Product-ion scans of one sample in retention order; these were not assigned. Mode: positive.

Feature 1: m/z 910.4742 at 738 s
MZ:
231.1689; 263.1379; 264.1411; 324.2310; 439.2811; 440.2802; 471.2195; 472.2289; 493.2043; 910.4727
Relative intensity:
242; 545; 248; 154; 887; 999; 313; 270; 123; 387

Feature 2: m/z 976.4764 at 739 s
MZ:
263.1398; 264.1424; 346.1379; 393.1658; 393.1810; 493.2054; 505.2650; 506.2511; 538.2121; 848.4115
Relative intensity:
167; 38; 53; 41; 32; 696; 65; 999; 62; 45

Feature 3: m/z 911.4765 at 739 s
MZ:
245.1075; 263.1404; 264.1383; 439.2888; 440.2612; 440.2928; 441.2630; 441.2933; 472.2287; 493.2080
Relative intensity:
318; 473; 264; 958; 420; 999; 307; 483; 319; 457

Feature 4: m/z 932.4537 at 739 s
MZ:
348.1545; 461.2427; 462.2467; 493.2062; 494.2090; 932.4580
Relative intensity:
55; 541; 504; 650; 999; 547

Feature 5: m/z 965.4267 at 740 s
MZ:
346.1351; 347.1431; 493.2034; 494.2081; 495.2115; 965.4266
Relative intensity:
45; 55; 513; 999; 724; 344

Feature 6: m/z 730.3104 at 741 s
MZ:
241.0803; 263.1399; 264.1431; 339.1456; 360.1918; 468.1709; 476.2216; 565.2202; 712.3080; 730.3198
Relative intensity:
154; 846; 395; 259; 180; 152; 189; 157; 154; 999

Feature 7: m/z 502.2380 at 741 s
MZ:
86.0992; 91.0559; 120.0833; 136.0763; 192.0968; 237.1171; 369.2212; 381.1763; 382.1689; 456.1892
Relative intensity:
255; 350; 268; 999; 594; 283; 470; 716; 359; 392

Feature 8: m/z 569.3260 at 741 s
MZ:
70.0675; 213.1238; 214.1257; 226.1170; 227.1079; 242.1508; 326.2078; 361.2023; 454.2463; 509.1824
Relative intensity:
185; 999; 324; 295; 191; 206; 515; 191; 181; 488

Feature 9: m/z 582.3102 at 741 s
MZ:
70.0675; 86.0983; 199.1827; 227.1838; 294.1905; 374.2257; 407.2701; 435.2323; 435.2595; 582.3172
Relative intensity:
193; 658; 292; 185; 184; 222; 999; 144; 448; 537

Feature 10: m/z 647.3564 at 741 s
MZ:
70.0684; 72.0838; 209.0854; 226.1166; 227.1232; 280.1678; 393.2459; 394.2446; 421.2455; 421.2626
Relative intensity:
278; 434; 276; 999; 844; 399; 850; 549; 313; 332

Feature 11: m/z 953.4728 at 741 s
MZ:
244.1296; 469.2365; 483.2149; 483.2667; 485.2476; 486.2375; 515.1901; 599.3121; 710.3516; 729.3484
Relative intensity:
395; 999; 169; 145; 165; 155; 225; 151; 444; 480

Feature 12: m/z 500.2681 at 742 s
MZ:
86.0986; 169.0602; 173.1278; 256.0859; 323.1670; 341.1833; 351.1674; 369.1719; 482.1316; 500.2709
Relative intensity:
450; 181; 214; 186; 816; 999; 131; 950; 238; 398

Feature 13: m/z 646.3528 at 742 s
MZ:
70.0666; 86.0947; 209.0916; 226.1194; 280.1670; 308.1587; 339.1997; 393.2448; 421.2458; 646.3533
Relative intensity:
139; 119; 102; 999; 147; 138; 150; 459; 719; 345

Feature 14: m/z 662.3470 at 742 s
MZ:
217.1282; 245.1255; 302.1491; 373.2165; 401.2144; 476.2112; 476.2508; 569.3188; 587.3175; 662.3469
Relative intensity:
201; 225; 132; 114; 54; 75; 999; 105; 107; 239

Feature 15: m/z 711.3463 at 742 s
MZ:
166.0850; 223.1025; 240.0912; 245.1097; 263.1370; 436.1836; 467.2670; 493.2058; 514.1259; 711.3522
Relative intensity:
81; 53; 42; 168; 87; 37; 58; 999; 81; 511

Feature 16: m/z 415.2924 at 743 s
MZ:
72.0823; 86.0999; 157.1337; 185.1578; 185.1730; 203.1403; 213.1613; 222.1600; 284.1900; 397.1768
Relative intensity:
531; 886; 612; 583; 426; 474; 999; 350; 362; 390

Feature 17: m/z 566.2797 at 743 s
MZ:
86.0994; 209.0985; 338.1310; 338.1474; 423.2191; 451.2164; 451.2426; 481.1556; 525.1482; 566.2781
Relative intensity:
236; 210; 819; 200; 449; 422; 193; 359; 999; 346

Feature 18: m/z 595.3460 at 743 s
MZ:
70.0677; 169.1332; 296.1902; 308.1635; 379.2246; 385.2480; 407.2221; 506.2889; 506.3115; 559.2396
Relative intensity:
236; 693; 317; 239; 416; 457; 999; 955; 262; 230

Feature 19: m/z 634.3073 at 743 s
MZ:
120.0764; 213.1246; 215.1382; 245.1115; 249.1208; 277.1212; 281.1848; 358.1933; 390.1905; 634.3020
Relative intensity:
63; 443; 64; 836; 114; 169; 97; 137; 57; 999

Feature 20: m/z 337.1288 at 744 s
MZ:
215.0334; 217.0866; 259.0661; 262.0795; 263.0986; 275.0526; 290.0761; 305.1098; 306.1093; 319.1246
Relative intensity:
440; 461; 587; 506; 380; 454; 999; 455; 570; 419

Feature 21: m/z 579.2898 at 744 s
MZ:
70.0667; 209.0965; 226.1191; 235.1184; 263.1395; 363.1709; 425.7078; 460.2260; 528.2615; 579.2944
Relative intensity:
352; 258; 290; 999; 591; 241; 598; 287; 239; 641

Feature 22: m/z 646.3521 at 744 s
MZ:
70.0696; 72.0821; 86.0990; 226.1193; 280.1678; 308.1594; 393.2475; 421.2468; 628.2518; 646.3463
Relative intensity:
148; 135; 101; 999; 213; 105; 697; 543; 142; 557

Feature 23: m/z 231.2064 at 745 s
MZ:
55.0572; 55.9387; 72.9401; 86.0950; 118.1207; 128.1027; 156.0822; 157.0658; 167.0444; 195.0355
Relative intensity:
382; 110; 126; 630; 999; 333; 184; 184; 190; 205

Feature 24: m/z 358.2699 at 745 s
MZ:
69.0718; 86.0978; 199.1809; 227.1757; 245.1837
Relative intensity:
108; 999; 609; 230; 129

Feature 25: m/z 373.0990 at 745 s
MZ:
73.0491; 192.9823; 201.0574; 252.9627; 267.9890; 268.9901; 269.0046; 293.0805; 355.1415; 357.0547
Relative intensity:
508; 308; 688; 662; 227; 999; 611; 475; 314; 262

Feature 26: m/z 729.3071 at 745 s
MZ:
227.1026; 241.0838; 263.1387; 360.1913; 467.1694; 489.2282; 729.3088
Relative intensity:
93; 47; 312; 999; 49; 43; 441

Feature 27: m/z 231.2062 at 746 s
MZ:
55.0579; 83.0833; 86.0966; 96.9662; 118.1202; 128.1026; 128.9490; 131.0012; 189.0981; 213.2082
Relative intensity:
542; 301; 700; 139; 999; 53; 54; 108; 259; 138

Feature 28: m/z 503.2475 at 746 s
MZ:
70.0665; 197.1225; 233.1230; 279.1314; 322.1791
Relative intensity:
191; 118; 66; 999; 46

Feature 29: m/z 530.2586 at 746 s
MZ:
70.0669; 103.0562; 120.0800; 173.0922; 320.1473; 320.1562; 358.1640; 512.2462; 528.5113
Relative intensity:
173; 32; 235; 999; 57; 149; 91; 72; 55

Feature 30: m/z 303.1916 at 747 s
MZ:
72.0834; 86.0984; 122.0393; 137.0600; 144.1024; 172.0816; 172.0995; 178.0906; 213.0577; 217.0675
Relative intensity:
573; 240; 163; 619; 999; 129; 145; 247; 180; 109

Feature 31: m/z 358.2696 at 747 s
MZ:
69.0725; 86.0978; 199.1790; 227.1735; 245.1839
Relative intensity:
106; 999; 372; 164; 156

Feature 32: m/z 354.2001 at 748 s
MZ:
70.0674; 72.0823; 84.0458; 146.1172; 181.0963; 209.0883; 243.1666; 283.2027; 301.2204; 319.2276
Relative intensity:
779; 434; 354; 332; 999; 349; 193; 128; 347; 466

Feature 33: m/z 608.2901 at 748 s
MZ:
70.0662; 132.0665; 185.0548; 219.0975; 229.0846; 247.1005; 263.1376; 328.1537; 362.1974
Relative intensity:
136; 33; 93; 51; 192; 30; 999; 149; 31

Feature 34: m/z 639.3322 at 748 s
MZ:
86.0972; 116.0729; 227.1005; 243.1349; 245.1114; 254.1493; 367.2305; 395.2286; 524.2702; 639.3243
Relative intensity:
243; 54; 198; 225; 61; 146; 589; 723; 999; 35

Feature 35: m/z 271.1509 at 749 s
MZ:
70.0653; 86.0979; 129.0579; 151.0496; 152.0621; 153.0592; 153.0732; 181.0653; 198.0767; 271.1497
Relative intensity:
89; 49; 181; 195; 261; 131; 262; 999; 149; 349

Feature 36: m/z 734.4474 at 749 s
MZ:
245.1108; 358.2790; 376.1615; 376.1849; 377.1853; 380.2342; 380.2535; 381.2548; 422.2124; 520.3040
Relative intensity:
46; 81; 76; 400; 301; 292; 790; 999; 40; 44

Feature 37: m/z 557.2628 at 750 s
MZ:
70.0667; 205.0940; 211.1539; 215.1324; 225.1500; 240.1133; 263.0914; 263.1303; 358.2672; 414.2509
Relative intensity:
902; 441; 671; 678; 462; 715; 998; 999; 583; 470

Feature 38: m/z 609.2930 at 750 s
MZ:
70.0686; 203.1093; 220.0954; 229.0876; 263.1380; 264.1439; 328.1363; 363.2059; 566.1982; 609.2932
Relative intensity:
186; 170; 76; 129; 813; 999; 93; 98; 122; 211

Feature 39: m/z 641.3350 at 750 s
MZ:
86.0981; 244.1378; 245.1240; 396.2257; 397.2391; 400.2149; 525.2818; 526.2693; 526.2847; 623.2051
Relative intensity:
479; 403; 353; 514; 321; 258; 443; 481; 999; 241

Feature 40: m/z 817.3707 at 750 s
MZ:
183.1490; 244.1284; 339.2068; 460.2444; 465.2554; 465.2791; 549.3156; 573.2991; 583.2953; 811.7083
Relative intensity:
263; 317; 388; 244; 245; 332; 304; 835; 999; 416

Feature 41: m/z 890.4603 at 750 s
MZ:
227.1010; 240.1030; 244.1265; 355.1632; 453.2021; 470.2286; 647.3307; 775.3934; 846.3564; 872.4664
Relative intensity:
157; 152; 175; 999; 250; 534; 125; 967; 194; 159

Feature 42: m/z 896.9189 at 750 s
MZ:
244.1188; 244.1345; 263.1379; 313.1667; 451.2310; 566.2788; 695.3345; 841.4070; 879.3769; 896.9244
Relative intensity:
162; 265; 134; 110; 176; 296; 328; 240; 246; 999

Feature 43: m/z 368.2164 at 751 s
MZ:
72.0835; 82.0665; 110.0602; 132.1048; 138.0535; 209.1284; 237.1156; 314.2122; 332.2203; 350.2354
Relative intensity:
224; 421; 877; 136; 999; 366; 136; 126; 633; 694

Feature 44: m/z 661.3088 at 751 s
MZ:
340.1482; 389.2133; 435.2008; 435.2205; 518.2532; 546.2472; 564.2589; 585.2062; 643.2921; 661.3080
Relative intensity:
15; 41; 37; 35; 112; 28; 117; 19; 20; 999

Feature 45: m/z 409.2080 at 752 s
MZ:
86.0947; 120.0795; 183.1403; 267.1423; 277.1176; 278.1146; 296.1324; 391.1154; 391.2102; 392.2438
Relative intensity:
258; 361; 283; 228; 232; 900; 479; 207; 999; 207

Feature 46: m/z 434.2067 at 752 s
MZ:
70.0676; 84.0409; 86.0987; 162.0539; 199.1002; 237.1285; 245.1900; 320.1668; 362.1749; 388.1820
Relative intensity:
527; 385; 584; 534; 148; 162; 329; 376; 999; 207

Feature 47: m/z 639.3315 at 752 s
MZ:
86.0969; 227.1026; 243.1335; 245.1124; 254.1582; 282.1436; 367.2310; 367.2481; 395.2276; 524.2665
Relative intensity:
321; 209; 392; 91; 75; 71; 411; 225; 701; 999

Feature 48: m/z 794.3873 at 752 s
MZ:
199.1054; 213.1244; 227.0996; 245.1126; 245.1291; 409.2160; 471.2047; 550.2891; 582.2882; 794.3870
Relative intensity:
208; 138; 270; 630; 123; 128; 999; 563; 114; 633

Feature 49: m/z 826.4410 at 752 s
MZ:
217.1348; 354.1754; 466.1907; 467.1833; 469.2417; 710.2944; 711.3017; 711.3324; 809.4467; 826.4429
Relative intensity:
74; 100; 121; 135; 102; 100; 393; 170; 98; 999

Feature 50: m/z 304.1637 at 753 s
MZ:
55.0599; 70.0701; 125.0692; 134.0981; 143.0685; 166.0757; 172.0890; 209.1247; 276.1705; 286.0821
Relative intensity:
262; 487; 554; 369; 127; 319; 186; 741; 999; 179

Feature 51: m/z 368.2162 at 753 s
MZ:
72.0837; 82.0650; 86.0994; 110.0587; 138.0546; 205.1057; 209.1259; 237.1226; 332.2215; 350.2202
Relative intensity:
243; 177; 211; 813; 999; 168; 415; 211; 631; 379

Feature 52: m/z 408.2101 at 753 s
MZ:
86.0975; 120.0795; 121.0846; 178.0454; 277.1158; 277.1433; 279.1781; 295.1296; 390.1952; 408.2144
Relative intensity:
165; 151; 132; 172; 679; 133; 113; 200; 999; 694

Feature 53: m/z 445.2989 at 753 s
MZ:
72.0825; 86.0985; 187.1436; 207.0335; 212.1256; 215.1371; 245.1786; 296.1932; 340.9980; 341.0166
Relative intensity:
288; 999; 406; 366; 247; 311; 365; 401; 313; 626

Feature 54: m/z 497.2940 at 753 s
MZ:
128.0691; 144.0963; 165.0521; 207.1115; 229.1532; 241.1504; 269.1493; 382.2151; 382.2330; 497.2932
Relative intensity:
653; 101; 108; 121; 240; 999; 586; 103; 350; 306

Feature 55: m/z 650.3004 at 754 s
MZ:
70.0688; 217.1282; 279.1334; 327.1358; 337.1530; 441.2009; 574.3182; 581.2635; 581.2849; 650.2941
Relative intensity:
215; 250; 957; 168; 999; 346; 173; 273; 174; 368

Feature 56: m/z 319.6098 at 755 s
MZ:
70.0672; 84.0482; 120.0823; 121.9947; 136.0051; 139.9995; 223.0337; 251.0363; 263.1351; 279.0327
Relative intensity:
226; 224; 601; 180; 221; 713; 229; 999; 264; 271

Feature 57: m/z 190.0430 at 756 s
MZ:
65.0397; 77.0398; 92.0494; 102.0346; 109.0085; 121.0105; 133.9984; 136.0201; 163.0312; 190.0408
Relative intensity:
107; 49; 89; 48; 305; 61; 44; 898; 686; 999

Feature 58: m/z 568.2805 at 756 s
MZ:
70.0671; 120.0807; 209.0876; 213.1224; 215.1368; 217.1307; 245.1207; 360.1924; 453.2300; 568.2778
Relative intensity:
323; 166; 95; 999; 923; 111; 121; 471; 138; 323

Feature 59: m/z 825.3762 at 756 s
MZ:
217.1322; 258.1074; 337.1503; 338.1299; 360.1878; 466.1928; 563.2521; 682.3166; 710.3090; 825.3802
Relative intensity:
136; 157; 258; 108; 202; 505; 184; 435; 999; 880

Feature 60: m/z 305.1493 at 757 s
MZ:
70.0672; 103.0563; 112.0762; 116.0697; 120.0816; 140.0728; 229.0766; 287.0873
Relative intensity:
999; 37; 616; 42; 142; 246; 44; 41

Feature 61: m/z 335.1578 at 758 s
MZ:
70.0602; 119.0482; 141.0640; 159.1173; 186.0885; 215.1372; 222.0698; 261.1535; 317.1386; 335.1626
Relative intensity:
94; 61; 100; 71; 96; 83; 691; 91; 226; 999

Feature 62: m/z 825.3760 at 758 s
MZ:
217.1336; 245.1280; 258.1099; 337.1485; 355.1601; 360.1924; 466.1884; 682.3240; 710.3170; 825.3740
Relative intensity:
153; 114; 174; 271; 119; 156; 348; 259; 999; 688

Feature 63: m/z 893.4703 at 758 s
MZ:
173.1288; 244.1308; 372.1901; 381.2151; 409.2069; 522.2906; 539.3176; 650.3182; 650.3518; 893.4708
Relative intensity:
103; 153; 110; 318; 443; 430; 90; 165; 550; 999

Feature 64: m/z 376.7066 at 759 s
MZ:
70.0680; 72.0827; 136.0759; 235.1452; 236.1525; 245.1301; 263.1362; 264.1393; 279.1339; 360.1970
Relative intensity:
907; 243; 999; 561; 215; 192; 473; 213; 452; 199

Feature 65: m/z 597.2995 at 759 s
MZ:
181.0946; 242.1443; 263.1404; 339.2028; 450.2423; 488.2538; 578.2996; 579.2540; 595.3063; 597.3040
Relative intensity:
241; 215; 999; 208; 478; 181; 308; 333; 187; 400

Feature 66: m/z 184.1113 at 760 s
MZ:
115.0536; 128.0639; 141.0682; 154.0652; 156.0760; 166.0622; 167.0702; 168.0808; 169.0875; 184.1104
Relative intensity:
229; 165; 563; 193; 109; 193; 662; 746; 999; 966

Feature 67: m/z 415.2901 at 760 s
MZ:
72.0834; 86.0973; 157.1339; 185.1265; 185.1386; 231.1718; 284.1933; 379.2892; 397.3007; 415.2866
Relative intensity:
490; 715; 999; 424; 242; 427; 350; 260; 680; 484

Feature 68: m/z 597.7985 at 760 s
MZ:
70.0650; 226.1175; 241.1001; 242.1510; 263.1394; 264.1425; 294.1928; 385.1864; 451.2551; 579.2842
Relative intensity:
305; 227; 234; 274; 999; 572; 259; 197; 214; 242

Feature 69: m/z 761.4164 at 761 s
MZ:
169.1336; 197.1285; 211.1510; 227.0991; 244.1319; 325.1834; 440.2414; 490.3071; 518.2993; 646.3680
Relative intensity:
646; 308; 275; 296; 342; 979; 349; 418; 908; 999

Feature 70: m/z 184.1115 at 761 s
MZ:
115.0556; 127.0531; 141.0703; 154.0623; 156.0795; 166.0636; 167.0725; 168.0783; 169.0866; 184.1114
Relative intensity:
160; 77; 283; 101; 111; 76; 480; 654; 999; 596

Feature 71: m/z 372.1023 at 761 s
MZ:
73.0476; 86.0984; 244.1009; 250.9619; 251.9522; 251.9671; 266.9962; 267.9997; 328.1652; 356.0759
Relative intensity:
414; 265; 354; 359; 200; 371; 424; 999; 304; 491

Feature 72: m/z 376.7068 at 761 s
MZ:
70.0674; 136.0744; 169.1373; 183.0888; 217.1364; 235.1467; 245.1273; 263.1331; 264.1431; 279.1303
Relative intensity:
999; 791; 195; 315; 282; 245; 308; 502; 252; 327

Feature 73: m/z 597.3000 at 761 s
MZ:
70.0672; 131.1175; 181.0968; 205.0395; 226.1119; 240.0954; 263.1366; 374.1538; 471.2174; 498.2744
Relative intensity:
326; 189; 194; 177; 217; 224; 999; 160; 224; 207

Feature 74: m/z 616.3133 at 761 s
MZ:
86.0974; 156.0743; 162.1004; 213.1184; 253.1285; 405.2162; 490.2529; 573.2740; 591.2808; 614.3239
Relative intensity:
349; 549; 320; 458; 999; 884; 348; 451; 572; 428

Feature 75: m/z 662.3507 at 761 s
MZ:
187.1443; 263.1386; 327.1620; 329.1681; 349.1740; 382.2087; 383.1833; 400.2251; 448.2198; 662.3460
Relative intensity:
220; 791; 262; 303; 114; 152; 218; 379; 118; 999

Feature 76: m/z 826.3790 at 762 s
MZ:
217.1340; 258.1078; 338.1384; 466.1920; 467.2004; 568.2683; 683.3188; 711.3087; 809.4768; 826.3762
Relative intensity:
97; 131; 96; 174; 137; 98; 107; 682; 157; 999

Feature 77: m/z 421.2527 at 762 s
MZ:
160.1318; 164.1119; 180.1065; 216.1196; 230.1442; 262.1904; 337.2066; 337.2232; 367.1969; 385.2214
Relative intensity:
272; 325; 301; 430; 533; 442; 999; 376; 299; 728

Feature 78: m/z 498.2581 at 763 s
MZ:
145.0293; 177.0547; 234.1131; 248.1275; 286.1794; 305.1932; 322.2163; 480.2058; 481.2275; 498.2651
Relative intensity:
156; 342; 235; 161; 144; 48; 214; 60; 60; 999

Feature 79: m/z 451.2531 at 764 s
MZ:
70.0653; 84.0836; 86.0994; 181.0972; 209.0934; 215.0834; 243.1688; 294.1750; 433.2263; 451.2492
Relative intensity:
251; 96; 412; 299; 359; 153; 285; 134; 218; 999

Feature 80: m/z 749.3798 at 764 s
MZ:
263.1381; 356.1555; 416.2030; 416.2228; 469.2340; 470.2184; 470.2401; 487.2485; 732.3336; 749.3718
Relative intensity:
372; 102; 69; 59; 219; 81; 74; 660; 119; 999

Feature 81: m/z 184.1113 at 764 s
MZ:
115.0535; 139.0541; 141.0684; 154.0637; 156.0797; 166.0646; 167.0707; 168.0797; 169.0871; 184.1082
Relative intensity:
124; 78; 378; 118; 86; 73; 394; 460; 999; 632

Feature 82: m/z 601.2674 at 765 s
MZ:
70.0676; 166.0885; 181.0992; 209.0879; 217.1351; 263.1389; 264.1431; 338.1255; 375.1768; 393.1900
Relative intensity:
342; 248; 259; 217; 216; 999; 906; 193; 292; 266

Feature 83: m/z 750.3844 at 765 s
MZ:
263.1363; 349.1659; 470.2338; 487.2509; 488.2368; 488.2581; 511.1080; 706.3675; 732.3952; 750.3853
Relative intensity:
173; 80; 84; 275; 76; 95; 155; 68; 279; 999

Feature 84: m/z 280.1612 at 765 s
MZ:
65.0391; 66.0503; 70.0656; 93.0310; 94.0342; 132.0794; 149.0220; 150.0265; 201.0486; 202.0430
Relative intensity:
55; 69; 43; 140; 132; 59; 817; 999; 254; 121

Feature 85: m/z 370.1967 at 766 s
MZ:
84.0430; 86.1015; 100.0753; 110.0629; 193.0901; 210.0791; 211.1052; 282.1263; 352.1035; 352.1302
Relative intensity:
545; 690; 521; 390; 413; 431; 702; 999; 558; 419

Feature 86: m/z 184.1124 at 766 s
MZ:
115.0539; 127.0522; 139.0546; 141.0686; 154.0658; 166.0653; 167.0726; 168.0804; 169.0876; 184.1105
Relative intensity:
186; 77; 81; 294; 138; 140; 574; 490; 999; 783

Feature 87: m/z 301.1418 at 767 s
MZ:
70.0665; 72.0771; 118.0699; 151.0396; 167.0663; 168.0693; 173.1253; 176.1096; 197.0798; 242.1506
Relative intensity:
453; 460; 147; 999; 700; 703; 713; 270; 190; 632

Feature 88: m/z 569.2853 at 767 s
MZ:
70.0647; 120.0843; 121.0778; 213.1246; 214.1282; 229.1562; 230.1582; 361.1958; 551.1752; 569.2776
Relative intensity:
318; 295; 194; 999; 367; 197; 324; 388; 174; 465

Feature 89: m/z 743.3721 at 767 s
MZ:
147.0768; 227.1021; 242.1419; 244.1259; 355.1564; 372.1750; 372.1914; 500.2405; 725.3378; 743.3712
Relative intensity:
95; 61; 55; 999; 38; 37; 71; 121; 91; 402

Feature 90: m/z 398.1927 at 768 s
MZ:
82.0645; 110.0576; 128.0688; 193.1061; 211.1010; 223.1459; 239.1042; 269.1391; 380.1385; 380.1908
Relative intensity:
293; 638; 481; 169; 530; 484; 999; 399; 513; 711

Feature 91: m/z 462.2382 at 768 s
MZ:
181.0540; 341.0227; 345.0978; 346.1788; 347.1458; 347.1852; 362.1489; 362.1812; 365.1786; 462.2376
Relative intensity:
93; 107; 86; 86; 193; 107; 66; 66; 154; 999

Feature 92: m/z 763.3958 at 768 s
MZ:
217.1346; 245.1331; 302.1454; 373.2188; 401.2191; 476.2455; 532.2743; 589.2918; 670.3660; 688.3623
Relative intensity:
254; 225; 133; 129; 441; 999; 177; 163; 236; 352

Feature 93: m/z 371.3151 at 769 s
MZ:
73.0487; 178.9678; 207.0351; 222.9365; 248.9907; 250.9707; 265.0134; 266.9986; 281.0506; 355.0728
Relative intensity:
304; 107; 80; 150; 123; 458; 149; 999; 279; 281

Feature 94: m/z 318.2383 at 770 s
MZ:
60.0487; 83.0878; 86.0981; 118.1245; 128.1098; 173.1286; 201.1221; 231.2081; 300.1358; 300.2249
Relative intensity:
65; 74; 321; 359; 180; 999; 99; 115; 81; 362

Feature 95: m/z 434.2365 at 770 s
MZ:
70.0674; 86.0965; 162.0584; 166.1013; 167.0685; 178.0876; 263.1378; 264.1410; 275.1356; 370.1016
Relative intensity:
503; 172; 177; 120; 120; 139; 730; 999; 250; 357

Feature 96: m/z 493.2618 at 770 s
MZ:
251.1424; 252.1274; 319.2034; 346.2129; 362.1793; 365.2197; 448.2445; 476.2246; 491.5537; 493.2582
Relative intensity:
83; 64; 180; 105; 138; 93; 103; 88; 72; 999

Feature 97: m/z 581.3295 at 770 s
MZ:
70.0664; 129.0637; 183.1489; 292.1350; 309.1497; 337.1410; 342.2392; 422.2355; 450.2260; 581.3211
Relative intensity:
228; 152; 999; 156; 171; 157; 796; 313; 504; 397

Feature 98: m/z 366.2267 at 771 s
MZ:
161.0990; 163.1144; 203.1519; 223.1421; 241.1569; 287.2034; 305.2111; 313.1800; 349.1970; 366.2236
Relative intensity:
239; 262; 219; 281; 292; 783; 999; 303; 256; 196

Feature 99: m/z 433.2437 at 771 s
MZ:
70.0673; 116.0729; 120.0798; 127.0852; 155.0816; 226.1247; 263.1393; 268.1834; 320.1534; 334.2148
Relative intensity:
295; 60; 53; 110; 268; 42; 999; 46; 118; 38

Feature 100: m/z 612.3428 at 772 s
MZ:
185.1669; 213.1611; 221.0953; 313.1501; 328.9711; 355.0643; 357.0746; 383.2635; 402.9771; 592.2457
Relative intensity:
580; 257; 175; 208; 213; 249; 999; 230; 177; 429

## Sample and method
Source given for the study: vinegar
Instrument: Agilent 5977B,  TripleTOF5600
Run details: material: commercial vinegar
Project: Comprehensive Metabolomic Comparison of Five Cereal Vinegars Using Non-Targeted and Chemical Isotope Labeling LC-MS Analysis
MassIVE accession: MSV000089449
